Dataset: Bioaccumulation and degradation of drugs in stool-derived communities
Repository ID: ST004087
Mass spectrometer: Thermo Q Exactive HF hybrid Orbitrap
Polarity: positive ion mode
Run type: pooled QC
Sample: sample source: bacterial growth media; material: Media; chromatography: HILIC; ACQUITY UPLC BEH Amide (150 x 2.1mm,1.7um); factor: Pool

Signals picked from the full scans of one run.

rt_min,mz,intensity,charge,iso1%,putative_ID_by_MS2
0.43,326.0856,5.9e7,1,20,C18H14ClFN3+
0.43,245.1285,4.8e7,1,16,
0.43,197.1285,3.2e7,1,11,
0.43,515.2444,3.2e7,1,35,
0.43,422.1641,1.4e7,1,23,
0.43,287.8888,1.1e7,-,-,
0.43,102.1280,8.6e6,-,-,C6H16N+
0.43,241.1910,8.0e6,1,12,
0.43,345.0532,7.8e6,1,17,
0.43,60.0449,6.4e6,-,-,
0.43,305.8994,5.6e6,-,-,
0.44,229.1006,1.7e7,1,9,C10H17N2O2S+
0.44,105.0371,1.3e7,1,5,
0.44,156.1020,5.9e6,1,10,
0.44,329.0253,5.6e6,-,-,
0.45,246.1713,1.1e7,1,16,
0.45,152.0706,6.5e6,1,9,C8H10NO2+
0.45,144.0478,5.7e6,-,-,
0.45,153.1023,1.1e7,1,8,C8H13N2O+
0.45,165.1023,1.0e7,1,9,C9H13N2O+
0.46,531.1561,1.2e7,1,29,
0.46,139.0866,1.1e7,-,-,C7H11N2O+
0.46,132.1020,1.0e7,1,7,C6H14NO2+
0.46,379.2381,5.8e7,1,26,C24H31N2O2+
0.46,142.0863,7.7e6,-,-,
0.46,96.0447,6.0e6,1,6,
0.46,338.0798,5.8e6,1,18,
0.47,144.9822,2.1e7,-,-,
0.49,196.1696,1.9e7,-,-,C12H22NO+
0.50,98.5123,6.8e6,-,-,
0.51,74.0969,5.6e6,-,-,
0.52,93.0372,2.7e7,1,3,
0.52,241.1547,9.4e6,1,13,
0.52,202.1438,6.7e6,1,11,C10H20NO3+
0.53,139.0866,2.8e7,-,-,C7H11N2O+
0.53,110.0203,1.1e7,-,-,
0.53,79.0216,2.3e7,-,-,
0.53,195.1129,1.1e7,1,9,C10H15N2O2+
0.53,227.1390,8.3e6,1,13,C11H19N2O3+
0.53,98.5123,6.3e6,-,-,
0.54,86.0604,1.6e7,1,4,
0.54,430.2008,1.2e7,1,20,C19H32N3O6S+
0.54,81.0174,9.0e6,-,-,
0.54,114.0552,6.1e6,1,6,C5H8NO2+
0.55,100.0760,7.8e7,-,-,
0.55,219.9726,5.6e7,1,3,
0.55,178.9460,1.8e7,-,-,
0.55,261.1234,8.0e6,1,15,cyclo(tyrosyl-prolyl); C14H16N2O3 [M+H]+
0.55,117.0059,5.1e6,-,-,
0.56,81.0255,5.1e6,-,-,
0.56,63.9982,1.7e7,-,-,
0.56,126.4943,6.0e6,-,-,
0.56,135.4995,5.9e6,-,-,
0.57,61.0112,2.1e7,-,-,
0.59,79.0217,5.5e9,1,3,
0.59,145.9857,5.0e6,-,-,
0.59,256.9599,8.4e7,1,5,
0.59,144.9878,2.8e7,-,-,
0.59,402.8902,5.7e6,-,-,
0.59,254.9646,5.2e6,-,-,
0.60,79.0216,5.9e9,1,2,
0.60,157.0352,9.7e8,1,4,C4H13O2S2+
0.60,80.0211,5.5e7,-,-,
0.60,61.0112,2.5e7,-,-,
0.61,120.0479,1.2e7,-,-,
0.61,80.0210,5.4e7,-,-,
0.61,63.9982,3.1e7,-,-,
0.62,158.0346,1.6e7,-,-,
0.63,79.0216,5.5e9,1,0,
0.63,82.0208,8.0e6,-,-,
0.64,79.0216,5.2e9,1,0,
0.64,123.0554,8.1e7,1,6,Nicotinamide; C6H6N2O [M+H]+
0.66,377.2070,2.4e7,1,19,Enalapril; C20H28N2O5 [M+H]+
0.66,273.9500,6.1e6,-,-,
0.67,79.0242,3.6e7,-,-,
0.68,110.0603,3.1e7,-,-,C6H8NO+
0.68,261.1234,2.4e7,1,13,cyclo(tyrosyl-prolyl); C14H16N2O3 [M+H]+
0.68,79.0353,1.6e7,-,-,
0.68,167.0815,5.1e6,-,-,C8H11N2O2+
0.69,199.1078,6.7e6,1,10,
0.70,219.9726,3.8e7,1,5,
0.70,126.0551,8.8e6,1,8,C6H8NO2+
0.70,169.0972,5.8e6,-,-,C8H13N2O2+
0.70,379.2381,5.7e6,1,35,
0.70,183.1128,5.4e6,-,-,C9H15N2O2+
0.71,79.0216,2.1e9,-,-,
0.71,236.9626,5.4e6,-,-,
0.72,235.1806,6.5e7,1,14,C14H23N2O+
0.72,86.0604,2.3e7,1,6,
0.72,146.0812,1.8e7,1,7,C6H12NO3+
0.72,122.0966,1.4e7,1,10,
0.72,155.0816,5.1e6,-,-,
0.73,269.1052,3.1e7,1,12,C13H17ClN2O2 [M+H]+
0.73,310.2741,2.0e7,1,18,dicyclomine; C19H35NO2 [M+H]+
0.75,256.1809,6.0e7,1,17,
0.75,335.1479,2.3e7,1,19,
0.75,328.1212,2.0e7,1,16,Loxapine; C18H18ClN3O [M+H]+
0.75,193.1700,8.7e6,1,11,C12H21N2+
0.76,338.2115,2.3e7,1,24,lobeline; C22H27NO2 [M+H]+
0.77,79.0216,6.1e8,-,-,
0.77,98.0604,5.4e6,1,5,
0.77,182.1288,5.7e6,1,11,
0.78,179.1543,1.3e7,1,11,
0.78,102.1280,9.6e6,-,-,C6H16N+
0.78,314.2074,8.8e6,1,18,
0.78,74.0969,5.1e6,-,-,
0.79,326.2479,1.3e7,1,23,tolterodine; C22H31NO [M+H]+
0.79,302.2479,2.8e7,1,22,C20H31NO [M+H]+
0.79,140.0706,7.8e6,-,-,C7H10NO2+
0.79,110.0203,5.3e6,-,-,
0.80,182.9852,2.9e7,-,-,
0.80,281.2013,2.4e7,1,22,imipramine; C19H24N2 [M+H]+
0.82,415.1451,3.0e7,1,19,C17H21F6N2O3+
0.82,319.1031,1.5e7,1,17,
0.82,213.1386,6.6e6,1,17,C14H17N2+
0.82,165.1387,2.4e7,1,11,C10H17N2+
0.83,102.1280,1.0e7,-,-,C6H16N+
0.83,191.1542,9.2e6,1,14,C12H19N2+
0.83,141.9586,7.6e6,-,-,
0.83,293.1131,5.9e6,-,-,
0.83,386.2550,4.4e7,1,23,buspirone; C21H31N5O2 [M+H]+
0.84,308.1856,1.3e7,1,21,Buflomedil; C17H25NO4 [M+H]+
0.86,384.1740,4.1e7,1,22,Quetiapine; C21H25N3O2S [M+H]+
0.86,199.1229,9.1e6,1,15,C13H15N2+
0.86,157.0972,5.8e6,-,-,C7H13N2O2+
0.86,185.0921,5.0e6,1,10,
0.87,151.1230,3.2e7,1,10,C9H15N2+
0.87,124.0871,6.5e6,-,-,C6H10N3+
0.87,298.0968,8.7e7,1,11,5'-methylthioadenosine; C11H15N5O3S [M+H]+
0.88,228.1343,5.3e7,1,11,C10H18N3O3+
0.88,278.2115,3.3e7,1,18,C17H28NO2+
0.88,211.1077,1.0e7,1,11,C10H15N2O3+
0.89,213.1233,5.8e6,1,10,
0.89,88.1124,5.2e6,-,-,
0.91,340.2384,7.7e7,1,22,disopyramide; C21H29N3O [M+H]+
0.91,275.1309,5.0e7,1,17,chlorpheniramine; C16H19ClN2 [M+H]+
0.91,291.1258,3.9e7,1,18,carbinoxamine; C16H19ClN2O [M+H]+
0.91,264.1958,3.8e7,1,17,
0.91,272.2008,3.5e7,1,17,Dextromethorphan; C18H25NO [M+H]+
0.91,88.1124,5.4e6,-,-,
0.91,185.1073,8.9e6,1,14,C12H13N2+
0.91,243.1340,8.1e6,1,11,C11H19N2O4+
0.91,748.4840,7.1e6,1,43,
0.92,262.1186,5.8e6,1,15,C13H16N3O3+
0.93,267.1855,3.8e7,1,18,desipramine; C18H22N2 [M+H]+
0.93,379.1238,6.1e6,1,18,mefloquine; C17H16F6N2O [M+H]+
0.93,259.0400,1.9e7,1,13,C11H12Cl2N2O [M+H]+
0.93,308.2219,1.7e7,1,20,
0.95,79.0216,9.5e7,-,-,
0.95,260.2009,5.2e7,1,19,C17H25NO [M+H]+
0.95,186.0760,6.1e6,1,9,C8H12NO4+
0.95,220.1179,6.0e7,1,10,pantothenic acid; C9H17NO5 [M+H]+
0.95,201.1386,2.3e7,1,14,
0.95,183.0915,5.0e6,-,-,
0.98,300.1473,2.4e7,1,15,Metoclopramide; C14H22ClN3O2 [M+H]+
0.98,264.1318,6.2e6,1,13,
0.98,255.0062,5.5e6,1,11,
0.99,242.1498,7.1e7,1,8,
0.99,370.1795,5.1e7,1,18,Amisulpride; C17H27N3O4S [M+H]+
0.99,225.1233,1.2e7,1,12,C11H17N2O3+
0.99,199.1077,3.4e7,1,10,C9H15N2O3+
1.00,247.1805,3.8e7,1,16,
1.00,411.2602,2.1e7,1,22,C20H35N4O5+
1.00,132.1020,2.1e7,1,6,C6H14NO2+
1.00,175.1077,1.1e7,1,7,
1.00,330.2023,1.0e7,1,17,C15H28N3O5+
1.00,86.0968,5.6e6,-,-,
1.00,88.1124,5.4e6,-,-,
1.02,211.1230,3.4e7,1,16,C14H14N2 [M+H]+
1.02,102.1281,1.0e7,-,-,C6H16N+
1.02,124.0870,7.7e6,-,-,C6H10N3+
1.03,249.0902,1.7e7,1,12,
1.03,185.0921,1.0e7,-,-,
1.04,124.0394,3.0e7,1,6,C6H6NO2+
1.05,102.1280,1.1e7,-,-,C6H16N+
1.05,230.0246,1.7e7,1,10,
1.05,427.2551,6.9e6,1,22,C20H35N4O6+
1.06,214.1186,1.1e7,1,9,C9H16N3O3+
1.07,79.0217,6.7e7,-,-,
1.07,102.1280,1.0e7,1,7,C6H16N+
1.08,227.1026,3.8e7,1,11,
1.08,246.0907,5.0e6,-,-,C9H16N3O3S+
1.08,140.0818,7.5e6,1,5,C6H10N3O+
1.08,209.0921,7.0e6,1,12,C10H13N2O3+
1.09,150.0774,5.7e6,1,7,
1.09,88.1124,5.2e6,-,-,
1.10,442.1465,7.9e6,1,22,Dofetilide; C19H27N3O5S2 [M+H]+
1.12,79.0216,6.6e7,-,-,
1.12,137.1074,1.7e7,-,-,C8H13N2+
1.14,79.0217,6.8e7,-,-,
1.14,170.0812,1.8e7,1,9,C8H12NO3+
1.14,178.1339,9.9e6,1,10,C10H16N3+
1.14,171.0764,5.5e6,1,7,
1.15,226.1186,1.7e7,1,12,C10H16N3O3+
1.15,546.2699,9.3e6,-,-,
1.16,212.1029,5.8e7,1,9,C9H14N3O3+
1.16,195.0765,2.1e7,1,9,C9H11N2O3+
1.17,184.1081,9.5e6,1,9,C8H14N3O2+
1.18,245.0955,5.3e7,1,10,C10H17N2O3S+
1.18,266.1652,1.6e7,1,18,Mirtazapine; C17H19N3 [M+H]+
1.18,181.0971,7.3e6,1,9,C9H13N2O2+
1.20,124.0871,7.5e6,-,-,C6H10N3+
1.20,138.0914,7.0e6,1,11,C8H12NO+
1.21,137.1074,3.5e7,1,9,C8H13N2+
1.21,242.0803,9.2e6,-,-,
1.21,149.1073,7.5e6,1,10,C9H13N2+
1.21,88.1124,6.2e6,1,6,
1.23,228.1343,7.3e6,-,-,C10H18N3O3+
1.24,276.1343,3.9e7,1,15,C14H18N3O3+
1.27,147.0764,7.7e6,1,7,
1.27,86.0604,8.1e6,1,5,C4H8NO+
1.28,206.1023,1.1e7,1,9,C8H16NO5+
1.29,314.1054,1.1e7,1,17,
1.30,79.0216,4.7e7,-,-,
1.32,79.0217,4.8e7,-,-,
1.32,258.1852,2.3e7,-,-,Dextrorphan; C17H23NO [M+H]+
1.32,183.1128,5.7e6,1,10,
1.35,123.0918,2.5e7,1,7,C7H11N2+
1.35,167.1179,5.1e6,1,10,C9H15N2O+
1.36,118.0864,6.5e6,-,-,
1.37,227.1026,2.2e7,1,10,
1.38,118.0864,6.3e6,1,7,
1.38,427.2551,6.0e6,1,22,C20H35N4O6+
1.39,109.0762,8.0e6,-,-,C6H9N2+
1.39,135.0917,6.6e6,1,8,
1.41,158.0812,2.5e7,1,8,C7H12NO3+
1.41,88.1124,5.4e6,-,-,C5H14N+
1.42,304.1543,1.6e7,1,18,C17H22NO4+
1.43,297.1961,1.9e7,1,20,Palonosetron; C19H24N2O [M+H]+
1.43,180.1746,1.4e7,1,12,Memantine; C12H21N [M+H]+
1.43,109.0763,1.2e7,-,-,C6H9N2+
1.43,102.1280,6.8e6,-,-,C6H16N+
1.44,290.1750,3.5e7,1,18,C17H24NO3+
1.44,313.2022,2.2e7,1,18,Granisetron; C18H24N4O [M+H]+
1.44,88.1124,6.6e6,-,-,C5H14N+
1.44,212.1029,6.2e7,1,10,C9H14N3O3+
1.53,184.0639,2.8e7,1,6,C5H14NO4S+
1.54,79.0217,3.6e7,-,-,
1.54,296.1429,3.1e7,1,14,sumatriptan; C14H21N3O2S [M+H]+
1.54,245.0955,2.9e7,1,10,C10H17N2O3S+
1.54,198.1853,8.1e6,-,-,C12H24NO+
1.55,88.1125,1.4e7,1,5,C5H14N+
1.55,124.0870,1.2e7,1,6,C6H10N3+
1.55,226.1187,1.2e7,1,10,C10H16N3O3+
1.58,136.0618,8.7e7,-,-,C5H6N5+
1.58,109.0763,1.7e7,1,6,C6H9N2+
1.58,295.1555,1.7e7,1,20,alosetron; C17H18N4O [M+H]+
1.59,328.1868,8.0e6,-,-,C15H26N3O5+
1.62,337.2123,3.0e7,1,18,Acebutolol; C18H28N2O4 [M+H]+
1.62,378.1885,1.0e7,1,17,
1.62,485.2608,9.1e6,1,24,
1.62,153.1023,7.0e6,1,8,C8H13N2O+
1.63,136.0618,3.6e8,1,4,C5H6N5+
1.63,243.1340,4.8e7,1,12,
1.63,137.0651,2.0e7,1,2,
1.64,137.0589,6.3e6,1,7,
1.65,105.0702,3.0e7,1,8,
1.65,122.0966,2.2e7,1,9,C8H12N+
1.66,137.0458,3.2e7,-,-,
1.66,194.1652,6.6e6,1,12,
1.67,219.0798,1.5e7,1,9,C8H15N2O3S+
1.67,100.1124,9.9e6,1,7,Cyclohexylamine; C6H13N [M+H]+
1.68,272.1003,1.1e7,1,10,
1.68,100.1124,9.3e6,1,8,Cyclohexylamine; C6H13N [M+H]+
1.68,79.0217,3.7e7,-,-,
1.68,273.0843,5.3e6,1,11,C10H9N8O2+
1.69,137.0458,2.0e8,1,5,
1.69,310.1317,1.9e7,1,18,Zacopride; C15H20ClN3O2 [M+H]+
1.70,164.0819,2.8e7,1,7,C8H10N3O+
1.70,206.1023,1.1e7,1,8,C8H16NO5+
1.70,88.1124,6.7e6,-,-,
1.71,404.1425,3.2e7,1,15,
1.71,60.0449,5.5e6,-,-,
1.72,268.1040,4.8e8,1,11,
1.72,313.1481,4.0e7,1,17,C17H21N4S+
1.72,200.1030,9.8e6,1,8,C8H14N3O3+
1.72,250.1046,8.4e6,1,11,
1.72,183.0764,6.3e6,1,8,
1.72,67.0252,5.2e6,-,-,
1.73,288.1706,3.7e7,1,18,Zolmitriptan; C16H21N3O2 [M+H]+
1.75,227.1251,2.8e8,1,9,
1.75,95.0607,1.4e7,1,8,
1.75,228.1222,5.7e6,-,-,
1.76,114.0664,1.3e9,1,0,C4H8N3O+
1.76,115.0634,1.3e7,1,4,
1.76,129.1023,1.1e7,1,8,C6H13N2O+
1.76,117.0852,8.8e6,-,-,
1.76,99.0920,5.6e6,1,10,C5H11N2+
1.76,172.1193,5.1e6,-,-,C6H14N5O+
1.76,115.0697,5.7e7,1,1,
1.77,84.0812,9.8e6,1,8,C5H10N+
1.78,102.1280,1.6e7,-,-,C6H16N+
1.78,332.1209,1.4e7,1,11,C12H22N5O2S2+
1.78,86.0968,9.4e6,1,7,
1.78,88.1125,7.9e6,-,-,
1.79,214.0896,3.9e7,1,12,
1.79,84.0812,1.1e7,1,7,
1.79,104.1072,1.9e9,1,7,C5H14NO [M]+
1.80,104.1072,2.0e9,1,0,C5H14NO [M]+
1.81,113.1637,1.8e7,1,6,
1.81,104.1072,2.4e9,1,0,C5H14NO [M]+
1.81,105.1044,8.8e6,1,7,
1.81,167.0928,8.5e6,1,10,C7H11N4O+
1.82,315.1484,1.2e7,1,15,
1.84,270.1713,4.9e7,1,16,rizatriptan; C15H19N5 [M+H]+
1.84,139.0866,5.5e6,-,-,C7H11N2O+
1.84,72.0812,5.1e6,-,-,
1.86,79.0217,2.4e7,1,2,
1.86,124.0871,1.4e7,-,-,C6H10N3+
1.86,88.1125,1.1e7,-,-,
1.86,140.0819,7.9e6,1,9,
1.87,194.1652,1.7e7,1,11,C11H20N3+
1.87,211.1190,7.0e6,1,10,C9H15N4O2+
1.90,166.0724,1.4e7,1,6,
1.90,277.1184,1.1e7,1,16,
1.90,314.1710,7.3e6,1,15,C14H24N3O5+
1.90,602.2643,5.6e6,1,35,C29H40N5O7S+
1.90,340.1867,5.3e6,1,17,
1.90,154.0723,1.4e7,1,5,C5H7N5O [M+H]+
1.90,292.1292,1.2e7,1,14,C14H18N3O4+
1.90,358.2701,9.0e6,1,17,
1.90,156.1132,6.0e6,1,7,C7H14N3O+
1.91,229.1183,6.8e7,1,11,C10H17N2O4+
1.91,85.1326,4.2e7,1,2,
1.92,279.1703,1.6e7,1,16,
1.92,457.2294,1.4e7,1,19,C20H33N4O8+
1.93,251.1502,6.1e7,1,13,
1.93,121.0649,9.3e6,1,9,C8H9O+
1.93,174.1125,6.9e6,1,10,C8H16NO3+
1.94,316.1292,1.9e7,-,-,
1.95,74.0717,1.0e7,-,-,
1.96,310.2012,4.6e7,1,18,nadolol; C17H27NO4 [M+H]+
1.97,255.1703,1.5e7,1,15,C13H23N2O3+
1.97,183.1128,1.1e7,1,10,
1.97,209.1285,1.0e7,1,13,C11H17N2O2+
1.97,376.2232,1.0e7,1,22,
1.97,74.0717,3.5e7,1,2,
1.97,194.1652,1.5e7,1,12,C11H20N3+
1.98,130.0975,2.5e8,1,0,C5H12N3O+
1.98,112.0871,2.7e7,1,5,
1.99,70.0656,2.6e7,1,4,
1.99,131.1009,1.2e7,-,-,
1.99,127.1231,1.1e7,1,11,
1.99,344.2544,1.1e7,1,19,
1.99,211.1441,6.8e6,1,12,
1.99,251.1502,2.4e8,1,13,
1.99,289.1546,7.7e6,1,17,
2.00,496.2767,3.7e7,1,26,C23H38N5O7+
2.00,127.1231,1.5e7,1,8,
2.01,317.1343,7.9e6,1,14,C13H21N2O7+
2.02,245.1860,1.4e8,1,13,C12H25N2O3+
2.02,112.0508,4.5e7,1,4,
2.02,308.1717,2.0e7,1,15,
2.02,342.2388,1.0e7,1,18,diprotin A; C17H31N3O4 [M+H]+
2.02,180.1495,6.4e6,1,10,C10H18N3+
2.02,356.2292,5.4e6,1,21,
2.03,74.0605,2.6e7,1,4,
2.04,473.2762,2.6e7,1,26,C25H37N4O5+
2.05,74.0605,2.9e7,1,3,
2.05,889.4817,1.1e7,1,57,
2.05,265.1547,7.7e6,1,18,
2.05,318.2176,6.6e6,1,19,
2.06,285.1346,2.2e7,1,16,
2.06,237.1346,6.6e6,1,12,C11H17N4O2+
2.08,308.1716,1.2e7,1,13,
2.08,242.1134,5.7e6,1,12,C10H16N3O4+
2.09,375.2615,1.3e8,2,44,
2.09,269.1067,1.4e7,1,11,C11H17N4O2S+
2.09,261.0904,1.3e7,1,9,C10H17N2O4S+
2.09,330.2387,7.5e6,1,17,
2.09,279.1703,2.6e7,1,15,
2.09,318.1812,5.4e6,1,16,
2.10,505.3020,9.1e6,1,31,
2.10,263.1423,5.6e6,1,13,C11H23N2O3S+
2.11,427.2914,1.9e7,1,22,C21H39N4O5+
2.11,137.0458,8.0e6,1,5,
2.11,160.1332,1.6e7,1,8,C8H18NO2+
2.11,661.4033,5.6e6,1,38,C32H53N8O7+
2.11,230.1133,5.0e6,-,-,
2.12,235.1187,1.3e9,1,12,
2.12,237.1344,2.2e7,1,11,C11H17N4O2+
2.12,236.1161,1.7e7,-,-,
2.12,469.2305,8.2e6,1,25,C22H29N8O4+
2.13,627.3498,2.3e7,1,37,
2.13,60.0561,7.6e6,-,-,
2.13,140.0897,4.9e6,-,-,
2.14,270.1923,6.4e7,1,12,C12H24N5O2+
2.14,111.0442,2.0e7,1,6,C6H7O2+
2.15,60.0561,1.5e7,-,-,
2.15,116.0820,1.0e7,1,4,C4H10N3O+
2.16,146.1175,6.9e6,1,8,C7H16NO2+
2.17,491.2864,4.0e7,1,28,
2.17,439.2914,2.0e7,1,22,C22H39N4O5+
2.17,231.1124,1.4e7,1,14,
2.17,328.2229,1.0e7,-,-,
2.17,195.1128,5.2e6,-,-,C10H15N2O2+
2.17,118.0864,5.1e6,-,-,
2.17,316.2229,5.1e6,1,15,C15H30N3O4+
2.18,79.0216,1.0e7,-,-,
2.19,242.1862,4.3e7,1,11,C12H24N3O2+
